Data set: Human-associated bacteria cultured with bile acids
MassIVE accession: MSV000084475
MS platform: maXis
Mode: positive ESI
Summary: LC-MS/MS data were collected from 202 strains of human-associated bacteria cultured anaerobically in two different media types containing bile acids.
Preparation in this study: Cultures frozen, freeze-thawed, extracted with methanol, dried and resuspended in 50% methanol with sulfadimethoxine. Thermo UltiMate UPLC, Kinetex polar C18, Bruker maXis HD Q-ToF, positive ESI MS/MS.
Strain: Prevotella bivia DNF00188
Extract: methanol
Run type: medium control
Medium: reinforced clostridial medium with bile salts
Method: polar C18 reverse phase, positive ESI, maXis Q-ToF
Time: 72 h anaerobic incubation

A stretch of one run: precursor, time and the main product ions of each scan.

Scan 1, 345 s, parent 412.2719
81.049 6
95.068 5
107.070 5
119.066 11
135.101 16
147.099 10
161.118 13
163.136 9
175.142 4
187.134 4
189.156 3
195.125 7
201.148 6
202.156 6
207.124 6
209.142 4
215.165 5
225.154 4
235.158 8
249.170 8
261.177 8
275.197 7
321.255 4
322.249 3
357.273 100
358.275 21
359.285 5
396.226 5

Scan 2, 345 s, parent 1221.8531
415.283 1
431.249 1
437.260 63
438.265 12
439.267 3
627.889 1
812.551 2
823.547 3
824.547 14
825.547 14
826.549 4
827.536 3
828.563 1
829.559 100
830.561 44
831.565 14
832.581 2

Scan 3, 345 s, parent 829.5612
267.188 1
357.277 1
415.282 15
416.284 3
434.288 1
437.192 25
437.259 100
437.508 1
438.199 7
438.263 28
438.502 1
439.260 4
440.285 1
453.244 1
455.277 4
456.271 2
609.389 1
626.393 1
627.388 1
635.365 1
741.644 1
755.537 1
757.516 3
758.534 1
825.544 2
829.557 6

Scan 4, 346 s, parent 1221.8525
357.278 1
437.260 74
438.267 17
439.264 2
455.269 3
757.508 1
758.513 1
823.542 5
824.552 17
825.549 17
826.552 3
827.546 3
828.543 2
829.559 100
830.565 58
831.567 15
832.565 3

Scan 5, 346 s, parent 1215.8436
431.256 2
437.262 20
438.259 3
449.254 1
467.253 1
627.389 1
823.543 100
824.548 49
825.546 15
826.545 3
827.533 3
829.560 32
830.563 8

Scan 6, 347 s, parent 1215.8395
431.263 3
432.264 1
437.260 21
438.268 4
449.253 2
455.271 1
627.391 2
627.896 2
823.543 100
824.545 47
825.549 10
826.547 4
827.545 3
829.560 27
830.561 6

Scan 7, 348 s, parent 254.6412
79.034 29
81.050 65
83.065 30
91.035 21
93.051 73
95.067 68
105.052 26
107.067 79
109.083 58
135.100 25
137.039 33
143.038 25
150.048 22
157.056 23
161.117 22
170.064 76
171.072 27
177.072 40
178.080 32
184.080 44
191.088 25
197.090 34
198.099 38
206.094 23
207.108 21
225.121 100
234.128 20
253.102 26

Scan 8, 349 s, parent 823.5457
253.101 3
297.251 3
411.187 3
415.277 12
416.282 5
417.281 3
431.247 11
431.273 9
432.263 5
436.185 3
437.186 7
437.259 30
449.247 10
449.286 3
450.258 3
457.789 3
467.266 12
467.998 4
498.293 3
609.889 3
618.389 7
627.392 15
627.887 12
628.411 7
628.892 5
752.756 3
809.593 3
823.543 100

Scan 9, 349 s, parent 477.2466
86.040 8
123.069 9
140.053 23
149.122 10
255.083 7
273.107 11
328.152 7
335.128 7
345.176 7
349.061 7
355.843 8
358.177 8
395.211 11
413.233 34
413.724 9
414.233 13
415.227 7
415.275 100
416.277 30
431.245 93
432.245 35
433.292 29
435.236 8
437.259 22
449.255 55
450.252 22
467.259 15
468.268 16

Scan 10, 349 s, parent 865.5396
80.931 2
129.088 4
226.139 3
289.142 3
339.280 4
415.269 3
437.257 26
438.236 4
471.226 3
473.237 100
474.243 17
475.235 51
476.240 7
477.248 2
547.231 5
603.380 5
637.372 3
697.384 3
766.404 3
788.852 4
823.556 7
824.554 6
825.553 5
828.034 3
842.947 3
843.553 5
844.032 3
851.502 4

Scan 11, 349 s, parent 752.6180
127.040 5
129.085 5
312.117 7
321.134 7
357.260 4
358.165 5
359.033 7
360.310 21
361.315 6
362.313 5
393.319 7
415.277 100
416.278 18
417.286 6
422.229 5
433.287 9
434.240 4
434.284 5
437.264 6
449.261 4
547.231 8
570.194 4
574.259 7
656.884 6
657.164 4
658.226 6
709.980 9
749.474 4

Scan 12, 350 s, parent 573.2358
136.057 8
140.942 8
178.080 7
181.052 10
214.156 6
237.077 6
258.104 8
265.150 7
303.229 8
413.231 7
415.272 14
431.242 7
432.250 7
437.263 100
438.259 38
438.329 8
439.262 10
449.251 11
461.234 7
500.286 7
505.250 22
506.252 13
519.226 8
527.112 6
539.227 7
553.218 7
555.242 7
573.242 9
